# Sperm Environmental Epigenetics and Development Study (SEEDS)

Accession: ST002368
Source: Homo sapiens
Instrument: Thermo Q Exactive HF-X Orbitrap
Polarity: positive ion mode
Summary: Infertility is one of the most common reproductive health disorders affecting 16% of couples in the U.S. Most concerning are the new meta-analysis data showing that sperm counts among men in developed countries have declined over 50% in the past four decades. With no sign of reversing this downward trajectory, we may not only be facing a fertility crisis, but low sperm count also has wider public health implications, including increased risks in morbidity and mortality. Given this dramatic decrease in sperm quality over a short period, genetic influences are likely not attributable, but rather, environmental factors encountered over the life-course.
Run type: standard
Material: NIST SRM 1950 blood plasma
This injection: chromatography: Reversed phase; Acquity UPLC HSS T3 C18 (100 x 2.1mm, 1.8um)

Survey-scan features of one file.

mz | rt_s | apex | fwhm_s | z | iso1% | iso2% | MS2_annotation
366.3368 | 846 | 3.8e7 | 6 | 1 | 25 | - |
390.3367 | 848 | 1.5e7 | 6 | 1 | 23 | - |
196.0030 | 848 | 1.4e7 | 60 | - | - | - |
118.1228 | 851 | 3.1e7 | 8 | - | - | - |
139.0731 | 854 | 8.9e7 | 31 | - | - | - |
339.2507 | 855 | 1.3e7 | 8 | - | - | - |
342.3367 | 859 | 1.1e8 | 5 | 1 | 22 | 2 |
335.1254 | 860 | 1.1e8 | 6 | 1 | 21 | - |
149.0234 | 860 | 2.1e7 | 6 | 1 | 14 | - |
313.1435 | 860 | 1.5e7 | 6 | - | - | - |
163.0391 | 863 | 2.2e7 | 9 | 1 | 8 | - |
181.0497 | 863 | 2.0e7 | 9 | 1 | 9 | - |
279.1591 | 863 | 1.5e7 | 5 | 1 | 17 | - |
301.1410 | 865 | 1.0e8 | 5 | 1 | 17 | - |
149.0123 | 866 | 8.1e7 | 9 | - | - | - |
368.3524 | 869 | 2.2e7 | 8 | - | - | - |
120.9795 | 871 | 3.0e7 | 33 | - | - | - |
134.1177 | 873 | 2.5e7 | 31 | - | - | - |
168.9804 | 873 | 2.4e7 | 63 | - | - | - |
339.2505 | 873 | 1.7e7 | 6 | - | - | - |
163.9876 | 873 | 1.6e7 | 13 | - | - | - |
118.1228 | 874 | 4.0e7 | 8 | - | - | - |
139.0731 | 887 | 8.7e7 | 13 | - | - | - |
163.9877 | 887 | 1.6e7 | 16 | 1 | 3 | - |
129.0304 | 890 | 1.1e7 | 211 | - | - | - |
134.1177 | 892 | 2.4e7 | 21 | - | - | - |
370.3680 | 893 | 6.3e7 | 6 | 1 | 24 | 3 |
468.3088 | 893 | 3.6e7 | 5 | - | - | - | LPC 14:0, C22H46NO7P [M+H]+
118.9792 | 893 | 1.6e7 | 9 | - | - | - |
163.9876 | 895 | 1.5e7 | 13 | - | - | - |
118.1228 | 896 | 3.9e7 | 10 | - | - | - |
120.9796 | 896 | 2.9e7 | 11 | - | - | - |
139.0731 | 900 | 8.4e7 | 27 | - | - | - |
166.9850 | 900 | 6.3e7 | 149 | - | - | - |
120.9795 | 900 | 3.1e7 | 9 | - | - | - |
134.1176 | 900 | 2.6e7 | 6 | - | - | - |
168.9804 | 900 | 2.4e7 | 12 | - | - | - |
122.9750 | 900 | 1.2e7 | 124 | - | - | - |
309.2035 | 901 | 4.7e7 | 5 | - | - | - |
518.3246 | 904 | 1.3e7 | 11 | 1 | 29 | - | LPC 18:3, C26H48NO7P [M+H]+
149.0123 | 906 | 5.6e7 | 20 | - | - | - |
134.1176 | 906 | 2.6e7 | 6 | - | - | - |
425.2147 | 906 | 1.8e7 | 5 | 1 | 20 | - |
129.0304 | 907 | 1.1e7 | 19 | - | - | - |
494.3245 | 909 | 8.6e7 | 5 | 1 | 27 | 4 |
266.6391 | 909 | 1.9e7 | 5 | 2 | 24 | - |
516.3066 | 909 | 1.5e7 | 5 | - | - | - |
168.9804 | 913 | 2.4e7 | 14 | - | - | - |
118.9791 | 913 | 1.5e7 | 14 | - | - | - |
83.0604 | 913 | 1.2e7 | 195 | 1 | 5 | - |
139.0731 | 915 | 7.4e7 | 15 | - | - | - |
134.1176 | 915 | 2.6e7 | 11 | - | - | - |
542.3223 | 917 | 3.5e7 | 9 | - | - | - | C26H50NO7P [M+Na]+
87.0805 | 917 | 3.3e7 | 33 | - | - | - |
544.3404 | 918 | 6.5e7 | 8 | 1 | 31 | - | LPC 20:4, C28H50NO7P [M+H]+
482.3245 | 918 | 1.7e7 | 5 | - | - | - |
291.6469 | 918 | 1.3e7 | 9 | - | - | - |
118.1227 | 920 | 4.5e7 | 11 | - | - | - |
129.0304 | 920 | 1.1e7 | 11 | - | - | - |
120.9795 | 923 | 3.1e7 | 7 | - | - | - |
279.6468 | 926 | 4.3e7 | 5 | 2 | 29 | - |
288.6331 | 926 | 3.5e7 | 4 | 2 | 23 | - |
287.6329 | 926 | 2.9e7 | 5 | 2 | 27 | - |
289.6308 | 926 | 1.3e7 | 5 | 2 | 26 | - |
520.3400 | 927 | 1.3e9 | 4 | 1 | 29 | 5 |
544.3399 | 927 | 5.8e8 | 5 | 1 | 31 | 6 | LPC 20:4, C28H50NO7P [M+H]+
542.3219 | 927 | 1.7e8 | 4 | 1 | 28 | - | C26H50NO7P [M+Na]+
568.3398 | 927 | 7.6e7 | 5 | - | - | - | LPC 22:6, C30H50NO7P [M+H]+
566.3218 | 927 | 6.4e7 | 5 | 1 | 31 | - |
130.0827 | 927 | 1.3e7 | 4 | - | - | - |
291.6467 | 927 | 1.1e7 | 5 | 2 | 37 | - |
502.2930 | 928 | 3.1e7 | 4 | - | - | - |
496.3401 | 930 | 2.5e8 | 8 | - | - | - | LPC 16:0, C24H50NO7P [M+H]+
87.0805 | 930 | 4.1e7 | 15 | - | - | - |
184.0735 | 930 | 3.1e7 | 6 | 1 | 5 | - | C5H15NO4P+
139.0730 | 933 | 6.0e7 | 11 | - | - | - |
87.0806 | 933 | 4.2e7 | 11 | - | - | - |
134.1176 | 933 | 2.7e7 | 7 | - | - | - |
465.2825 | 934 | 9.9e7 | 8 | 1 | 26 | - |
489.2826 | 934 | 5.4e7 | 8 | 1 | 28 | - |
425.2898 | 934 | 2.6e7 | 8 | 1 | 26 | - | C24H41O6+
546.3561 | 934 | 2.3e7 | 5 | 1 | 29 | - | LPC 20:3, C28H52NO7P [M+H]+
407.2793 | 934 | 2.3e7 | 8 | 1 | 26 | - |
119.0857 | 934 | 1.7e7 | 4 | - | - | - |
449.2899 | 934 | 1.6e7 | 10 | 1 | 28 | 4 | C26H41O6+
73.0649 | 934 | 1.6e7 | 88 | - | - | - |
135.0805 | 934 | 1.4e7 | 4 | - | - | - | C9H11O+
293.1512 | 934 | 1.4e7 | 4 | - | - | - |
513.2828 | 934 | 1.4e7 | 8 | - | - | - |
129.0304 | 934 | 1.2e7 | 10 | - | - | - |
118.1227 | 935 | 4.4e7 | 6 | - | - | - |
83.0604 | 935 | 1.2e7 | 11 | - | - | - |
87.0805 | 937 | 4.8e7 | 12 | - | - | - |
570.3558 | 938 | 4.9e7 | 4 | - | - | - | LPC 22:5, C30H52NO7P [M+H]+
389.2684 | 938 | 1.2e7 | 10 | - | - | - | C24H37O4+
496.3400 | 941 | 1.9e9 | 4 | 1 | 27 | 5 |
518.3220 | 941 | 2.3e8 | 4 | 1 | 27 | 4 | LPC 16:0, C24H50NO7P [M+Na]+
524.2999 | 941 | 2.1e7 | 4 | - | - | - |
267.6469 | 941 | 1.9e7 | 5 | 2 | 33 | - |
104.1071 | 941 | 1.5e7 | 33 | - | - | - |
275.6331 | 941 | 1.4e7 | 5 | 2 | 26 | - |
546.3562 | 942 | 2.4e8 | 4 | 1 | 31 | - | LPC 20:3, C28H52NO7P [M+H]+
522.3559 | 942 | 5.7e7 | 5 | 1 | 26 | - | LPC 18:1, C26H52NO7P [M+H]+
139.0730 | 942 | 2.5e7 | 4 | - | - | - |
149.0123 | 942 | 1.7e7 | 5 | - | - | - |
568.3380 | 943 | 5.1e7 | 4 | - | - | - |
351.2506 | 943 | 2.4e7 | 4 | - | - | - |
570.3558 | 946 | 1.4e7 | 5 | - | - | - | LPC 22:5, C30H52NO7P [M+H]+
441.2823 | 948 | 1.3e8 | 6 | 1 | 24 | 3 |
166.9850 | 948 | 5.4e7 | 14 | - | - | - |
139.0730 | 948 | 5.1e7 | 22 | 1 | 6 | - |
118.1227 | 948 | 4.4e7 | 10 | - | - | - |
401.2897 | 948 | 4.2e7 | 9 | 1 | 24 | 3 | C22H41O6+
164.9846 | 948 | 3.9e7 | 11 | - | - | - |
134.1176 | 948 | 3.2e7 | 17 | - | - | - |
168.9803 | 948 | 2.2e7 | 6 | - | - | - |
75.0441 | 948 | 1.4e7 | 92 | - | - | - |
73.0648 | 949 | 1.6e7 | 21 | - | - | - |
522.3558 | 951 | 1.0e9 | 6 | 1 | 29 | 5 | LPC 18:1, C26H52NO7P [M+H]+
544.3377 | 951 | 1.8e8 | 6 | 1 | 29 | 4 |
289.6410 | 951 | 2.8e7 | 6 | - | - | - |
288.6408 | 951 | 2.6e7 | 6 | 2 | 29 | - |
280.6547 | 951 | 2.1e7 | 6 | 2 | 27 | - |
480.3087 | 952 | 2.3e7 | 4 | 1 | 25 | - | LPE 18:1, C23H46NO7P [M+H]+
449.2875 | 953 | 2.1e7 | 9 | - | - | - |
491.2981 | 953 | 1.1e7 | 10 | 1 | 26 | - |
87.0805 | 955 | 5.9e7 | 8 | - | - | - |
168.9804 | 955 | 2.2e7 | 9 | - | - | - |
167.9828 | 955 | 1.7e7 | 19 | - | - | - |
129.0303 | 955 | 1.6e7 | 11 | - | - | - |
480.3450 | 956 | 5.7e7 | 4 | - | - | - | C24H51NO6P+
425.2662 | 956 | 5.5e7 | 7 | - | - | - |
401.2662 | 958 | 2.9e8 | 4 | 1 | 25 | - |
379.2841 | 958 | 1.1e8 | 4 | 1 | 25 | - |
287.2368 | 958 | 2.3e7 | 4 | - | - | - | C20H31O+
403.2842 | 958 | 1.5e7 | 7 | - | - | - |
377.2662 | 959 | 4.4e8 | 4 | 1 | 23 | - |
355.2841 | 959 | 6.6e7 | 4 | - | - | - | C21H39O4+
337.2736 | 959 | 4.6e7 | 4 | - | - | - | C21H37O3+
510.3558 | 959 | 4.1e7 | 5 | 1 | 28 | - |
245.2264 | 959 | 3.4e7 | 4 | - | - | - | C18H29+
264.2402 | 959 | 1.4e7 | 5 | - | - | - |
482.3607 | 961 | 5.7e7 | 4 | 1 | 25 | - | C24H53NO6P+
467.2981 | 961 | 4.1e7 | 9 | 1 | 25 | 4 |
279.2318 | 961 | 1.8e7 | 5 | 1 | 17 | - | C18H31O2+
301.2137 | 961 | 1.7e7 | 4 | - | - | - |
427.3049 | 961 | 1.3e7 | 14 | 1 | 24 | - | C24H43O6+
335.1514 | 961 | 1.2e7 | 4 | - | - | - |
87.0805 | 963 | 7.4e7 | 11 | - | - | - |
548.3715 | 963 | 2.6e7 | 5 | - | - | - |
353.2661 | 964 | 3.9e8 | 4 | 1 | 20 | - |
313.2736 | 964 | 1.8e8 | 4 | - | - | - |
166.9849 | 964 | 6.2e7 | 12 | - | - | - |
164.9846 | 964 | 4.1e7 | 7 | - | - | - |
168.9804 | 964 | 2.4e7 | 7 | - | - | - |
73.0648 | 964 | 1.7e7 | 7 | - | - | - |
87.0805 | 966 | 6.8e7 | 6 | - | - | - |
118.1227 | 966 | 4.9e7 | 12 | - | - | - |
120.9795 | 966 | 3.1e7 | 11 | - | - | - |
425.2874 | 966 | 2.5e7 | 7 | - | - | - |
167.9828 | 966 | 2.1e7 | 12 | - | - | - |
129.0303 | 966 | 1.7e7 | 7 | - | - | - |
151.0054 | 966 | 1.6e7 | 7 | - | - | - |
506.3609 | 966 | 1.3e7 | 8 | 1 | 28 | - |
524.3716 | 967 | 5.9e7 | 6 | - | - | - | LPC 18:0, C26H54NO7P [M+H]+
87.0805 | 969 | 7.7e7 | 8 | - | - | - |
427.2820 | 969 | 2.7e7 | 8 | 1 | 27 | - |
508.3764 | 970 | 1.4e8 | 4 | 1 | 29 | - |
282.2790 | 970 | 2.0e7 | 4 | - | - | - |
353.2661 | 971 | 2.8e9 | 4 | 1 | 21 | - |
313.2736 | 971 | 7.9e8 | 4 | 1 | 21 | - |
331.2841 | 971 | 4.8e8 | 4 | - | - | - |
239.2369 | 971 | 7.2e7 | 5 | - | - | - | C16H31O+
269.2263 | 971 | 6.6e7 | 4 | - | - | - |
381.2998 | 971 | 2.8e7 | 4 | - | - | - |
95.0856 | 971 | 2.1e7 | 4 | - | - | - |
464.3137 | 971 | 1.6e7 | 7 | 1 | 29 | - | C23H47NO6P+
109.1013 | 971 | 1.5e7 | 4 | - | - | - |
403.2819 | 972 | 8.7e7 | 4 | 1 | 25 | - |
524.3715 | 975 | 8.9e8 | 4 | 1 | 29 | 5 | LPC 18:0, C26H54NO7P [M+H]+
546.3533 | 975 | 1.6e8 | 4 | 1 | 28 | - |
289.6486 | 975 | 1.6e7 | 4 | - | - | - |
379.2818 | 979 | 6.3e8 | 6 | 1 | 23 | 3 |
305.2474 | 979 | 1.0e8 | 6 | - | - | - |
327.2293 | 979 | 9.0e7 | 6 | - | - | - |
357.2998 | 979 | 6.7e7 | 6 | - | - | - | MG 18:1, C21H40O4 [M+H]+
339.2893 | 979 | 6.0e7 | 6 | 1 | 22 | - | C21H39O3+
265.2525 | 979 | 4.8e7 | 6 | 1 | 18 | - | C18H33O+
134.1176 | 979 | 3.2e7 | 21 | - | - | - |
129.0303 | 979 | 2.2e7 | 8 | - | - | - |
75.0441 | 979 | 1.6e7 | 42 | - | - | - |
247.2420 | 979 | 1.3e7 | 8 | 1 | 18 | - | C18H31+
469.3138 | 981 | 1.1e8 | 8 | 1 | 27 | 4 |
337.1670 | 981 | 4.7e7 | 4 | 1 | 17 | 39 |
429.3211 | 981 | 2.8e7 | 8 | 1 | 27 | - | C24H45O6+
335.1667 | 981 | 2.5e7 | 4 | - | - | - |
338.1649 | 981 | 1.7e7 | 4 | - | - | - |
429.2977 | 985 | 1.4e7 | 4 | - | - | - |
139.0730 | 986 | 4.3e7 | 15 | - | - | - |
134.1176 | 986 | 3.5e7 | 7 | - | - | - |
